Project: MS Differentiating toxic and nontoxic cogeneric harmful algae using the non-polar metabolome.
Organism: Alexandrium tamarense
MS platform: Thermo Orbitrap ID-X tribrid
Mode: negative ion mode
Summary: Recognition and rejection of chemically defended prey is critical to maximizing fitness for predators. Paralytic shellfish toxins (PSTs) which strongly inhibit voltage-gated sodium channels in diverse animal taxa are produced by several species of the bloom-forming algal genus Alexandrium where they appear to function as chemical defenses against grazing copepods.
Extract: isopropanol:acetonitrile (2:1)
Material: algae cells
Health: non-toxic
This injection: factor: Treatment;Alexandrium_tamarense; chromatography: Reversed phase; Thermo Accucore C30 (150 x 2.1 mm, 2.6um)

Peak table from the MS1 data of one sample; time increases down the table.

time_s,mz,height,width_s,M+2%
303,451.039,9.9e4,21,-
303,483.009,9.9e4,16,-
303,989.713,9.2e4,8,-
303,1013.550,2.0e5,6,34
303,727.496,1.1e5,7,-
303,383.014,1.0e5,29,-
303,814.561,9.9e4,6,-
303,269.002,9.0e4,50,-
304,1069.663,2.3e5,4,27
304,323.013,1.6e5,32,-
304,617.482,1.1e5,4,-
304,368.999,1.0e5,11,-
304,236.996,9.5e4,30,-
304,703.496,2.8e5,5,-
304,479.091,1.1e5,11,-
304,742.539,8.8e4,6,-
305,677.584,2.1e5,5,-
305,771.483,1.8e5,5,-
305,988.710,1.4e5,8,-
305,174.956,9.8e4,43,-
306,787.558,4.6e5,5,-
306,1005.683,1.7e5,5,-
306,855.545,1.4e5,6,-
306,192.989,1.4e5,32,-
306,997.519,1.1e5,6,-
307,703.599,4.0e5,4,-
307,972.715,1.5e5,8,-
307,662.536,1.4e5,5,-
307,801.565,1.2e5,5,-
307,405.017,1.6e5,44,-
308,1173.292,5.4e5,4,81
308,1005.635,3.3e5,4,-
308,981.524,2.8e5,5,22
308,355.019,1.7e5,31,-
308,639.484,1.4e5,5,-
308,1037.650,1.3e5,4,-
308,273.017,1.1e5,45,-
308,844.608,3.0e5,4,-
308,391.001,1.8e5,47,-
308,387.026,1.2e5,34,-
309,844.595,4.7e5,3,-
309,226.995,1.4e5,26,-
310,1080.698,3.9e5,4,24
310,1148.685,1.2e5,4,-
310,1002.681,1.0e5,5,-
311,805.668,1.9e5,6,-
311,465.018,8.9e4,44,-
312,691.563,4.9e5,6,-
312,652.513,2.5e5,4,-
312,613.331,1.8e5,5,-
312,305.023,9.1e4,60,-
312,698.503,1.4e5,3,-
312,597.017,1.0e5,5,-
313,1227.670,5.4e5,5,30
313,753.555,2.2e5,3,25
313,853.554,1.8e5,4,-
313,831.572,1.5e5,3,-
313,653.480,1.1e5,5,-
313,293.176,2.7e5,21,-
314,571.497,3.6e5,3,39
314,511.485,2.6e5,3,-
314,642.531,1.9e5,3,-
314,638.536,1.9e5,4,-
314,749.534,1.8e5,4,-
314,598.516,1.2e5,3,-
314,993.647,1.0e5,19,-
314,1624.258,8.8e4,3,-
314,635.489,4.5e5,3,-
314,1018.661,4.0e5,4,33
314,844.571,2.0e5,4,-
314,1010.558,1.9e5,2,-
314,731.594,1.8e5,3,-
314,401.005,1.4e5,3,-
314,411.384,1.3e5,6,-
314,665.500,1.3e5,3,-
314,1095.474,1.0e5,2,-
314,967.509,1.0e5,4,-
314,940.645,9.8e4,4,-
314,1045.603,9.5e4,2,-
315,1279.973,2.3e5,3,34
315,1252.977,1.9e5,3,-
315,1009.555,1.7e5,3,-
315,1025.550,1.6e5,3,-
316,1490.058,4.4e5,3,65
316,983.539,3.2e5,3,-
316,746.487,2.7e5,4,-
316,1626.109,2.6e5,3,110
316,1115.609,1.7e5,4,-
316,1089.504,2.0e5,3,-
316,1542.025,1.8e5,3,-
316,1977.189,1.3e5,3,-
317,782.525,2.1e5,3,-
317,826.569,1.9e5,5,-
317,1932.053,1.8e5,5,-
317,1684.082,1.7e5,2,89
317,764.581,1.6e5,4,-
317,749.467,1.4e5,6,-
317,959.539,1.4e5,6,-
317,750.470,1.3e5,4,-
317,1700.098,1.3e5,4,-
317,945.203,1.1e5,6,-
317,1836.063,2.9e5,6,-
317,793.474,2.4e5,4,-
317,1859.205,2.1e5,3,100
317,1930.051,1.2e5,4,-
318,1838.066,4.2e5,6,27
318,1848.041,9.1e4,3,-
318,1024.518,3.5e5,6,-
318,1382.772,1.4e5,4,-
318,1103.520,9.4e4,4,-
319,970.519,5.3e5,3,27
319,1065.512,2.1e5,5,-
319,200.859,1.8e5,4,-
319,1027.494,1.5e5,7,-
319,1041.509,1.4e5,6,-
319,1085.529,1.2e5,4,-
319,1933.052,1.0e5,4,-
319,938.502,9.2e4,5,-
319,1837.065,3.9e5,7,-
319,1050.546,1.6e5,6,-
319,997.519,1.6e5,6,-
319,212.911,1.5e5,4,-
319,1053.455,9.2e4,3,-
319,1167.533,9.2e4,4,-
320,173.435,2.2e5,8,-
320,1931.050,1.9e5,5,-
320,1793.097,8.8e4,3,105
320,1008.535,2.2e5,5,-
321,994.634,9.0e4,4,-
322,884.564,4.1e5,6,-
322,722.503,3.1e5,4,-
322,1090.507,1.4e5,7,-
322,1517.058,2.2e5,2,62
322,676.513,1.9e5,3,-
322,1069.666,1.0e5,10,-
323,598.497,2.9e5,3,26
323,159.975,2.3e5,11,-
323,800.626,2.3e5,4,-
323,775.558,2.1e5,4,-
323,905.652,1.9e5,6,-
323,1355.009,1.8e5,7,-
323,1592.040,1.2e5,2,-
323,998.522,9.6e4,9,-
323,685.505,3.6e5,3,-
323,626.536,3.2e5,5,-
323,796.503,2.0e5,9,-
323,570.510,1.7e5,3,-
323,1533.053,1.7e5,3,63
323,1834.047,1.4e5,3,-
323,993.560,1.1e5,3,-
323,667.515,1.1e5,3,-
323,1051.527,1.0e5,9,-
324,900.658,5.0e5,5,14
324,929.493,4.1e5,4,20
324,1741.104,2.2e5,3,93
324,1013.551,1.1e5,4,-
324,1848.044,3.0e5,5,104
324,1908.065,2.6e5,6,-
324,1354.006,2.3e5,4,-
324,173.435,2.2e5,8,-
324,1059.493,2.0e5,9,-
324,1086.503,1.6e5,3,-
324,923.510,1.5e5,3,73
324,844.492,1.4e5,4,-
324,616.507,1.3e5,4,-
324,740.514,1.2e5,4,-
324,1158.755,9.2e4,9,-
325,675.476,3.7e5,6,33
325,986.513,3.1e5,5,-
325,924.504,1.2e5,4,-
325,501.000,9.8e4,7,-
325,1608.039,8.9e4,6,-
325,915.552,3.5e5,4,18
325,818.564,9.4e4,5,-
326,843.490,2.4e5,7,-
326,1869.053,1.7e5,4,56
326,156.981,1.1e5,12,-
326,1052.529,9.6e4,9,-
326,168.836,9.6e4,8,-
326,1157.752,9.5e4,15,-
326,719.483,9.5e4,7,-
327,1636.047,4.9e5,4,103
327,992.508,4.4e5,6,-
327,1892.071,4.2e5,4,-
327,791.545,3.9e5,5,31
327,985.536,2.5e5,6,-
327,702.495,1.3e5,9,-
327,1013.514,1.3e5,4,-
327,777.510,1.1e5,6,-
327,1765.950,1.1e5,13,-
327,746.502,1.0e5,6,-
327,1911.071,2.4e5,5,-
327,691.599,2.2e5,4,-
327,999.534,1.5e5,6,-
327,170.833,1.3e5,7,-
327,1681.098,1.0e5,4,-
327,1838.060,9.2e4,4,-
327,864.480,8.9e4,7,-
328,957.517,1.1e5,3,-
328,1081.742,9.4e4,3,-
328,497.025,8.9e4,8,-
328,1289.906,2.4e5,4,-
328,701.492,1.9e5,4,-
328,986.541,1.7e5,9,-
328,1127.481,9.3e4,7,-
329,717.615,5.3e5,5,12
329,825.498,3.6e5,6,19
329,467.284,2.3e5,6,-
329,981.523,1.9e5,10,-
329,1877.043,1.7e5,3,-
329,1060.497,1.7e5,9,-
329,761.605,1.5e5,4,-
329,1081.523,1.3e5,4,-
329,711.520,1.3e5,6,-
329,1082.774,1.2e5,4,-
329,1041.582,1.0e5,6,-
329,1011.569,9.5e4,15,-
329,1380.021,9.4e4,3,63
329,1762.095,9.1e4,3,-
329,754.531,2.7e5,5,-
329,828.542,1.3e5,4,-
330,633.557,2.6e5,4,-
330,293.176,2.4e5,11,-
330,837.568,2.0e5,5,-
330,827.539,1.3e5,4,-
330,1273.874,1.1e5,4,-
330,823.515,3.6e5,5,-
330,881.575,2.3e5,4,-
330,1027.566,1.4e5,4,-
330,822.519,1.3e5,5,-
331,951.545,2.0e5,5,30
331,1019.501,1.3e5,5,-
331,369.035,9.9e4,13,-
332,1025.550,1.0e5,4,-
333,212.911,1.2e5,8,-
333,451.039,1.1e5,23,-
333,467.014,9.6e4,13,-
333,417.017,9.4e4,26,-
333,242.987,9.3e4,12,-
333,259.002,1.5e5,17,-
333,569.022,9.5e4,21,-
334,884.564,1.7e5,4,-
334,1035.532,2.2e5,4,-
334,341.145,1.1e5,11,-
335,299.099,3.6e5,11,-
335,1009.555,3.1e5,6,-
335,789.565,2.4e5,4,-
335,345.104,2.0e5,9,-
335,248.961,1.8e5,8,-
335,241.011,1.2e5,13,-
335,759.488,1.0e5,4,-
335,593.082,9.9e4,7,-
335,565.047,9.5e4,13,-
335,691.500,4.4e5,4,-
335,696.471,2.1e5,3,-
335,645.495,1.7e5,3,-
335,844.594,1.4e5,3,-
335,423.007,1.4e5,20,-
335,537.018,9.4e4,18,-
336,628.484,3.9e5,4,-
336,745.610,2.3e5,3,-
336,1153.943,2.1e5,3,-
336,323.013,1.7e5,16,-
336,787.594,1.1e5,4,-
336,368.999,9.5e4,20,-
336,236.996,9.0e4,11,-
337,1088.664,2.6e5,8,-
337,351.008,1.1e5,12,-
337,971.566,9.4e4,9,-
337,387.026,1.2e5,15,-
338,610.541,1.4e5,6,-
338,1928.368,1.4e5,5,-
339,1860.380,5.5e5,4,81
339,1121.695,1.3e5,5,38
340,682.563,4.7e5,5,14
340,942.661,3.3e5,7,-
340,759.626,1.3e5,3,-
340,847.538,9.8e4,4,-
340,654.500,2.3e5,6,-
341,1032.018,1.4e5,3,-
341,1065.655,1.0e5,3,-
342,830.592,3.2e5,5,16
342,1089.667,1.6e5,8,-
342,970.563,1.2e5,11,-
342,176.998,9.1e4,15,-
342,1248.311,5.0e5,3,67
342,1247.310,3.4e5,4,-
342,542.492,2.3e5,2,-
342,595.542,2.3e5,3,-
342,619.503,9.5e4,2,-
342,1018.531,9.4e4,4,-
343,777.600,4.5e5,6,19
343,565.405,3.9e5,3,-
343,591.404,3.2e5,4,-
343,564.408,2.3e5,3,56
343,845.587,1.9e5,3,-
343,896.509,1.9e5,7,-
343,547.399,1.4e5,4,-
343,767.571,1.4e5,3,-
343,590.408,1.3e5,4,-
343,665.493,1.1e5,2,-
343,969.560,1.1e5,4,-
343,731.527,9.0e4,4,-
343,723.484,1.9e5,3,-
343,1891.230,1.2e5,3,-
344,891.578,2.3e5,3,-
344,1091.708,1.1e5,4,-
344,618.523,9.9e4,3,-
344,848.348,3.0e5,4,-
344,691.500,8.8e4,6,-
345,1101.522,3.4e5,6,-
345,961.496,2.8e5,4,-
345,1134.533,1.3e5,7,-
345,1000.529,4.8e5,6,-
345,628.552,3.9e5,6,-
345,1083.466,1.9e5,5,-
345,1083.533,1.9e5,6,-
345,1007.484,1.7e5,3,-
345,1038.546,1.4e5,7,-
345,1567.095,1.3e5,4,-
345,974.819,1.3e5,6,-
345,743.532,9.1e4,5,-
346,1119.515,3.2e5,9,-
346,173.435,2.7e5,6,-
346,212.911,2.0e5,4,-
346,1896.083,1.6e5,6,-
346,1081.559,1.6e5,7,-
346,1179.553,1.0e5,6,-
346,938.537,9.5e4,7,-
347,1057.504,2.2e5,6,-
347,1990.069,1.9e5,4,98
347,1027.529,1.8e5,6,-
347,1115.540,1.6e5,7,-
347,1071.520,1.3e5,6,-
347,1197.543,1.2e5,6,-
347,1319.916,1.2e5,4,-
347,992.375,1.1e5,5,-
347,1911.069,1.0e5,5,-
347,1042.501,8.9e4,7,-
347,1095.523,2.8e5,6,-
347,200.859,2.0e5,7,-
347,1132.471,1.6e5,3,-
347,629.555,1.5e5,6,-
347,1102.526,1.4e5,6,-
348,1080.557,1.9e5,7,-
348,1238.644,1.7e5,4,-
348,1232.721,1.4e5,6,-
348,1115.509,1.1e5,6,-
348,1120.518,2.7e5,9,-
348,988.710,2.3e5,6,-
348,742.530,1.7e5,6,-
348,969.524,1.6e5,4,-
348,1058.507,1.5e5,5,-
348,825.604,1.5e5,8,-
348,937.534,1.3e5,4,-
348,1198.546,9.8e4,7,-
349,1910.063,1.2e5,7,-
349,778.561,1.1e5,2,-
349,696.540,1.1e5,8,-
349,1041.498,1.1e5,7,-
349,1116.543,1.1e5,7,-
349,1084.537,1.0e5,8,-
349,1180.556,9.6e4,7,-
349,216.990,9.1e4,10,-
349,1231.718,1.1e5,8,-
349,722.524,1.1e5,3,-
349,1147.547,9.2e4,7,-
350,600.512,5.2e5,5,37
350,1907.053,2.4e5,4,63
350,1133.530,1.6e5,7,-
350,627.531,1.5e5,4,-
350,1187.502,1.2e5,9,-
350,564.535,9.1e4,4,-
350,795.489,1.4e5,2,-
350,1906.050,1.3e5,4,-
351,748.503,2.4e5,3,-
351,775.621,1.7e5,5,-
351,451.002,1.0e5,27,-
351,921.503,4.4e5,6,17
351,551.517,2.1e5,7,-
351,1959.075,1.7e5,4,60
352,1258.005,1.6e5,4,-
352,1009.555,1.4e5,6,-
352,608.526,1.3e5,5,-
352,981.524,9.5e4,6,-
353,680.515,3.1e5,6,-
353,156.981,2.0e5,6,-
353,248.961,1.8e5,18,-
353,1957.070,1.5e5,4,-
353,581.022,9.7e4,8,-
353,1086.518,2.4e5,4,-
353,1662.874,1.8e5,4,81
353,953.529,1.2e5,6,-
353,552.520,1.1e5,6,-
353,449.023,9.7e4,8,-
354,159.975,4.3e5,6,-
354,1123.710,2.2e5,4,26
354,341.004,1.9e5,21,-
354,259.002,1.6e5,19,-
354,1013.550,1.1e5,3,-
